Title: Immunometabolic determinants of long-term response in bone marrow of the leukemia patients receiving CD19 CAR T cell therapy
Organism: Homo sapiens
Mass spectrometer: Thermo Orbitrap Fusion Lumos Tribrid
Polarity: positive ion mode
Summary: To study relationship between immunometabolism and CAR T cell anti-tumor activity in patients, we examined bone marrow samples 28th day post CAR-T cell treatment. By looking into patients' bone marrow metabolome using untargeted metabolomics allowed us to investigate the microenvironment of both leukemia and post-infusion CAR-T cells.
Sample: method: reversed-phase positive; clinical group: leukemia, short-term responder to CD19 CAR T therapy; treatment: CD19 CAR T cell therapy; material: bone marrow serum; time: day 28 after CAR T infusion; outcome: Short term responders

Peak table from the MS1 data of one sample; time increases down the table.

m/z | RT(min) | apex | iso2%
755.524 | 11.26 | 1.1e6 | -
801.886 | 11.26 | 1.1e6 | -
827.173 | 11.26 | 8.8e5 | -
806.961 | 11.26 | 8.6e5 | -
692.486 | 11.26 | 7.8e5 | -
828.553 | 11.26 | 7.5e5 | -
541.447 | 11.27 | 1.1e6 | -
768.736 | 11.27 | 9.5e5 | -
835.334 | 11.27 | 9.3e5 | -
710.498 | 11.27 | 7.2e5 | -
178.288 | 11.28 | 3.9e6 | -
797.954 | 11.28 | 1.3e6 | -
787.802 | 11.28 | 1.2e6 | -
112.520 | 11.28 | 1.1e6 | -
778.534 | 11.28 | 1.1e6 | -
756.521 | 11.28 | 1.1e6 | -
768.335 | 11.28 | 1.0e6 | -
797.554 | 11.29 | 1.4e6 | -
748.186 | 11.29 | 1.3e6 | -
756.928 | 11.29 | 9.9e5 | -
835.780 | 11.29 | 9.2e5 | -
817.969 | 11.29 | 9.1e5 | -
872.107 | 11.29 | 7.8e5 | -
738.915 | 11.29 | 7.4e5 | -
217.105 | 11.30 | 1.4e6 | -
779.873 | 11.30 | 1.2e6 | -
701.293 | 11.30 | 1.1e6 | -
730.510 | 11.30 | 1.0e6 | -
772.535 | 11.30 | 9.4e5 | -
692.689 | 11.30 | 7.9e5 | -
897.625 | 11.30 | 7.4e5 | -
731.507 | 11.31 | 1.2e6 | -
777.341 | 11.31 | 1.2e6 | -
730.712 | 11.31 | 1.0e6 | -
228.196 | 11.32 | 2.3e6 | -
788.748 | 11.32 | 1.5e6 | -
759.531 | 11.32 | 1.4e6 | -
244.191 | 11.32 | 1.1e6 | -
826.973 | 11.32 | 1.1e6 | -
723.501 | 11.32 | 9.5e5 | -
699.488 | 11.32 | 7.0e5 | -
577.483 | 11.33 | 5.0e6 | -
302.196 | 11.33 | 2.5e6 | -
537.413 | 11.33 | 1.6e6 | -
730.311 | 11.33 | 1.5e6 | -
328.212 | 11.33 | 1.1e6 | -
751.125 | 11.33 | 9.9e5 | -
755.356 | 11.33 | 9.4e5 | -
161.970 | 11.33 | 9.1e5 | -
554.478 | 11.33 | 8.8e5 | -
285.095 | 11.33 | 8.6e5 | -
165.091 | 11.33 | 7.6e5 | -
797.755 | 11.34 | 1.2e6 | -
111.080 | 11.34 | 9.4e5 | -
712.902 | 11.34 | 8.5e5 | -
114.091 | 11.34 | 8.5e5 | -
683.682 | 11.34 | 8.3e5 | -
400.270 | 11.34 | 7.8e5 | -
178.288 | 11.34 | 5.0e6 | -
346.222 | 11.34 | 4.1e6 | -
459.266 | 11.34 | 2.6e6 | -
388.233 | 11.34 | 2.1e6 | -
504.320 | 11.34 | 1.6e6 | -
818.168 | 11.34 | 1.3e6 | -
467.373 | 11.34 | 1.3e6 | -
430.280 | 11.34 | 1.2e6 | -
386.254 | 11.34 | 1.2e6 | -
179.107 | 11.34 | 1.1e6 | -
320.207 | 11.34 | 1.1e6 | -
490.301 | 11.34 | 1.1e6 | -
526.306 | 11.34 | 1.1e6 | -
908.630 | 11.34 | 1.1e6 | -
109.101 | 11.34 | 9.7e5 | -
153.091 | 11.34 | 9.2e5 | -
454.426 | 11.34 | 8.0e5 | -
342.228 | 11.34 | 7.0e5 | -
118.123 | 11.34 | 6.7e5 | -
433.368 | 11.35 | 2.1e6 | -
299.258 | 11.35 | 2.1e6 | -
598.365 | 11.35 | 2.0e6 | -
118.065 | 11.35 | 1.8e6 | -
358.222 | 11.35 | 1.7e6 | -
137.096 | 11.35 | 1.7e6 | -
348.202 | 11.35 | 1.7e6 | -
416.265 | 11.35 | 1.6e6 | -
415.357 | 11.35 | 1.5e6 | -
314.196 | 11.35 | 1.4e6 | -
460.270 | 11.35 | 1.4e6 | -
514.447 | 11.35 | 1.4e6 | -
489.356 | 11.35 | 1.2e6 | -
330.191 | 11.35 | 1.1e6 | -
780.345 | 11.35 | 9.7e5 | -
449.362 | 11.35 | 9.4e5 | -
502.302 | 11.35 | 9.3e5 | -
776.797 | 11.35 | 8.7e5 | -
453.246 | 11.35 | 8.6e5 | -
706.493 | 11.35 | 8.4e5 | -
467.225 | 11.35 | 7.9e5 | -
135.117 | 11.35 | 7.7e5 | -
505.282 | 11.35 | 7.6e5 | -
849.843 | 11.35 | 7.4e5 | -
493.389 | 11.35 | 7.0e5 | -
283.154 | 11.35 | 6.9e5 | -
506.279 | 11.35 | 6.9e5 | -
362.217 | 11.36 | 3.0e6 | -
558.473 | 11.36 | 2.8e6 | -
397.217 | 11.36 | 1.9e6 | -
281.248 | 11.36 | 1.8e6 | -
559.475 | 11.36 | 1.7e6 | -
519.404 | 11.36 | 1.6e6 | -
475.377 | 11.36 | 1.5e6 | -
586.505 | 11.36 | 1.2e6 | -
597.366 | 11.36 | 1.2e6 | -
809.363 | 11.36 | 1.1e6 | -
409.220 | 11.36 | 1.1e6 | -
455.226 | 11.36 | 8.3e5 | -
355.173 | 11.36 | 7.8e5 | -
421.220 | 11.36 | 6.8e5 | -
395.220 | 11.37 | 4.6e6 | -
406.244 | 11.37 | 2.4e6 | -
432.259 | 11.37 | 2.0e6 | -
418.280 | 11.37 | 2.0e6 | -
448.291 | 11.37 | 1.7e6 | -
395.205 | 11.37 | 1.4e6 | -
448.254 | 11.37 | 1.4e6 | -
334.223 | 11.37 | 1.3e6 | -
478.301 | 11.37 | 1.2e6 | -
492.280 | 11.37 | 1.2e6 | -
266.139 | 11.37 | 1.1e6 | -
498.452 | 11.37 | 1.0e6 | -
319.195 | 11.37 | 9.8e5 | -
325.201 | 11.37 | 9.2e5 | -
824.327 | 11.37 | 9.0e5 | -
325.163 | 11.37 | 8.9e5 | -
791.554 | 11.37 | 8.5e5 | -
649.398 | 11.37 | 8.2e5 | -
518.296 | 11.37 | 8.1e5 | -
423.236 | 11.37 | 8.1e5 | -
431.352 | 11.37 | 8.1e5 | -
421.262 | 11.37 | 7.8e5 | -
512.431 | 11.37 | 7.7e5 | -
404.264 | 11.38 | 3.3e6 | -
610.504 | 11.38 | 2.8e6 | -
593.478 | 11.38 | 2.7e6 | -
557.457 | 11.38 | 2.2e6 | -
638.535 | 11.38 | 1.4e6 | -
758.371 | 11.38 | 1.3e6 | -
304.176 | 11.38 | 1.2e6 | -
444.296 | 11.38 | 1.2e6 | -
488.285 | 11.38 | 1.0e6 | -
488.322 | 11.38 | 9.9e5 | -
402.285 | 11.38 | 8.9e5 | -
365.194 | 11.38 | 8.8e5 | -
400.233 | 11.38 | 8.5e5 | -
506.296 | 11.38 | 8.3e5 | -
391.252 | 11.38 | 8.2e5 | -
502.338 | 11.38 | 7.6e5 | -
575.467 | 11.39 | 4.0e6 | -
392.228 | 11.39 | 1.4e6 | -
650.396 | 11.39 | 1.0e6 | -
512.286 | 11.39 | 7.7e5 | -
762.532 | 11.40 | 1.4e6 | -
838.583 | 11.40 | 1.1e6 | -
823.771 | 11.40 | 1.1e6 | -
136.022 | 11.40 | 8.1e5 | -
418.244 | 11.41 | 2.2e6 | -
536.401 | 11.41 | 1.6e6 | -
348.238 | 11.41 | 1.6e6 | -
733.514 | 11.41 | 1.4e6 | -
733.315 | 11.41 | 1.3e6 | -
712.700 | 11.41 | 1.3e6 | -
434.239 | 11.41 | 1.2e6 | -
408.259 | 11.41 | 1.1e6 | -
378.249 | 11.41 | 1.1e6 | -
611.508 | 11.41 | 1.1e6 | -
809.766 | 11.41 | 1.0e6 | -
718.503 | 11.41 | 9.8e5 | -
174.957 | 11.41 | 9.0e5 | -
476.322 | 11.41 | 8.9e5 | -
497.272 | 11.41 | 8.4e5 | -
386.217 | 11.41 | 8.0e5 | -
476.249 | 11.41 | 7.8e5 | -
144.979 | 11.41 | 7.7e5 | -
305.269 | 11.41 | 7.6e5 | -
372.201 | 11.41 | 6.9e5 | -
413.216 | 11.41 | 6.7e5 | -
535.397 | 11.42 | 2.7e6 | -
378.212 | 11.42 | 1.9e6 | -
360.202 | 11.42 | 1.7e6 | -
771.339 | 11.42 | 1.4e6 | -
137.656 | 11.42 | 1.2e6 | -
847.384 | 11.42 | 1.1e6 | -
777.541 | 11.42 | 1.1e6 | -
405.373 | 11.42 | 1.0e6 | -
446.311 | 11.42 | 9.7e5 | -
472.290 | 11.42 | 8.9e5 | -
400.269 | 11.42 | 8.9e5 | -
809.162 | 11.42 | 8.7e5 | -
635.486 | 11.42 | 8.7e5 | -
539.282 | 11.42 | 8.6e5 | -
